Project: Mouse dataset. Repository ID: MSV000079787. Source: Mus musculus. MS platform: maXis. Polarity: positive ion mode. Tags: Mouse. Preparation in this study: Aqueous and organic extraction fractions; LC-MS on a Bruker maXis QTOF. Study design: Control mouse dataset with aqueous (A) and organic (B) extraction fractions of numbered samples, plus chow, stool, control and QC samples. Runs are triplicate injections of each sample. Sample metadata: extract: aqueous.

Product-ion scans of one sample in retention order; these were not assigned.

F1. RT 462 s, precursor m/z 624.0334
high [>50%]: 622.029. mid [10-50%]: 540.003. low [<10%]: 477.987 / 558.014.

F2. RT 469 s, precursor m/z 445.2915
high [>50%]: 445.291. mid [10-50%]: 353.198. low [<10%]: 371.208 / 241.113 / 335.190 / 443.276 / 372.210 / 354.209 / 223.096 / 442.280.

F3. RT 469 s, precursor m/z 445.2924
high [>50%]: 445.291. mid [10-50%]: 371.210 / 353.199. low [<10%]: 443.282 / 354.208 / 411.203 / 241.075 / 429.237 / 223.096 / 431.242.

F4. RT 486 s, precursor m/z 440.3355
high [>50%]: 440.337. mid [10-50%]: 189.164 / 107.084 / 149.135 / 121.099 / 144.097 / 191.176 / 135.116 / 203.177 / 438.189.

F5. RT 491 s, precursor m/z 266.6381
high [>50%]: 136.928 / 184.073 / 104.106 / 162.947. mid [10-50%]: 180.957 / 118.919 / 124.998 / 112.990 / 154.940 / 172.955.

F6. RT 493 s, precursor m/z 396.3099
high [>50%]: 396.310. mid [10-50%]: 135.123 / 104.111 / 189.165 / 159.115 / 162.136 / 144.105 / 250.908 / 121.100 / 217.191.

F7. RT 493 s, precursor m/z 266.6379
high [>50%]: 184.072. mid [10-50%]: 136.931 / 162.944 / 104.106 / 118.920 / 112.991 / 180.958 / 135.922 / 198.966 / 154.940.

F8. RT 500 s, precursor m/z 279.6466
high [>50%]: 184.073 / 162.945 / 136.929 / 124.999. mid [10-50%]: 240.100 / 166.061 / 180.956 / 104.107 / 181.027 / 112.990.

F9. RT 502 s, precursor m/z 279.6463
high [>50%]: 184.072 / 125.000. mid [10-50%]: 136.929 / 162.946 / 166.061 / 180.957 / 240.101 / 181.026 / 104.108 / 118.920.

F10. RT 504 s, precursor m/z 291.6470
high [>50%]: 184.073 / 124.999 / 136.929. mid [10-50%]: 180.955 / 162.947 / 104.104 / 166.064 / 192.957 / 135.923 / 181.026.

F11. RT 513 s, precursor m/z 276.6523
high [>50%]: 184.072 / 180.958. mid [10-50%]: 136.930 / 162.944 / 192.957 / 172.956 / 112.991 / 124.998 / 104.105 / 110.973.

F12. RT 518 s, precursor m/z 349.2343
high [>50%]: 349.235. mid [10-50%]: 316.998 / 136.931. low [<10%]: 154.942 / 285.050 / 179.973 / 334.999 / 133.110 / 153.997 / 182.965.

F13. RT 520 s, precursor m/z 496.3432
high [>50%]: 184.075. mid [10-50%]: 104.107 / 496.341 / 125.000 / 185.077. low [<10%]: 313.274 / 478.329 / 258.110 / 166.063.

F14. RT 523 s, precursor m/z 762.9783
high [>50%]: 104.107. mid [10-50%]: 515.310 / 518.322 / 459.248 / 184.073 / 762.976 / 515.813 / 496.339 / 313.273 / 478.329.

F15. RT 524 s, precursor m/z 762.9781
high [>50%]: 104.106. mid [10-50%]: 518.320 / 459.247 / 515.314 / 762.979 / 184.074 / 515.812 / 478.327 / 496.337 / 485.775.

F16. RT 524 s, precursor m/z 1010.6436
high [>50%]: 518.320. mid [10-50%]: 104.106 / 459.248 / 519.323. low [<10%]: 496.337 / 460.250 / 1010.648 / 515.313 / 510.352 / 762.979.

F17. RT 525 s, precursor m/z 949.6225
high [>50%]: 496.339. mid [10-50%]: 497.343 / 184.073. low [<10%]: 104.107 / 478.324 / 498.348 / 459.243.

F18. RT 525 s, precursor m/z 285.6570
high [>50%]: 184.073 / 136.930 / 112.989 / 162.946 / 180.956 / 104.106 / 192.958. mid [10-50%]: 118.921 / 154.941 / 125.000.

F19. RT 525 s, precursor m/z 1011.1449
high [>50%]: 518.321. mid [10-50%]: 459.248 / 104.106 / 519.323. low [<10%]: 460.252 / 496.339 / 1011.149 / 510.356.

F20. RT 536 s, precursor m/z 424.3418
high [>50%]: 424.342. mid [10-50%]: 144.101 / 263.234. low [<10%]: 335.186 / 97.098 / 175.149 / 253.146 / 147.114 / 123.116 / 179.176.

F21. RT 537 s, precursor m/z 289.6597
high [>50%]: 184.072. mid [10-50%]: 142.997 / 170.911 / 256.006 / 141.989 / 104.105 / 224.051 / 199.939 / 162.953 / 237.992.

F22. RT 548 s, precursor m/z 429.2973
high [>50%]: 429.295. mid [10-50%]: 337.204 / 355.214 / 319.192 / 338.207 / 335.189. low [<10%]: 385.228 / 167.028 / 289.141 / 305.213.

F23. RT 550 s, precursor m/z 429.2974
high [>50%]: 429.294. mid [10-50%]: 337.202 / 319.189 / 355.211. low [<10%]: 335.185 / 223.174 / 330.674 / 412.188 / 184.070 / 195.978.

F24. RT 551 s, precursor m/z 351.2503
high [>50%]: 351.248. mid [10-50%]: 349.231 / 136.928. low [<10%]: 309.190 / 270.939 / 335.190 / 333.254 / 202.949 / 243.961 / 255.067.

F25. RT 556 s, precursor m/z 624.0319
high [>50%]: 622.029. mid [10-50%]: 540.005. low [<10%]: 477.987 / 475.993 / 558.012 / 624.034.

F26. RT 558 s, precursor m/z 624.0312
high [>50%]: 622.029. mid [10-50%]: 540.002. low [<10%]: 477.988 / 415.970 / 558.014 / 475.990 / 393.971.

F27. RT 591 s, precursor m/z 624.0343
high [>50%]: 622.029. mid [10-50%]: 540.004. low [<10%]: 477.990 / 558.015 / 393.973.

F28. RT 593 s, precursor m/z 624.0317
high [>50%]: 622.029. mid [10-50%]: 540.007. low [<10%]: 558.016 / 477.990 / 624.032 / 393.970.

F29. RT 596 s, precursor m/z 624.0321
high [>50%]: 622.029. mid [10-50%]: 540.008. low [<10%]: 477.987 / 558.017.

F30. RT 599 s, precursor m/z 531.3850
high [>50%]: 531.380. mid [10-50%]: 512.308 / 391.228 / 529.367 / 353.036 / 405.908 / 303.831 / 370.930 / 459.460 / 324.797.
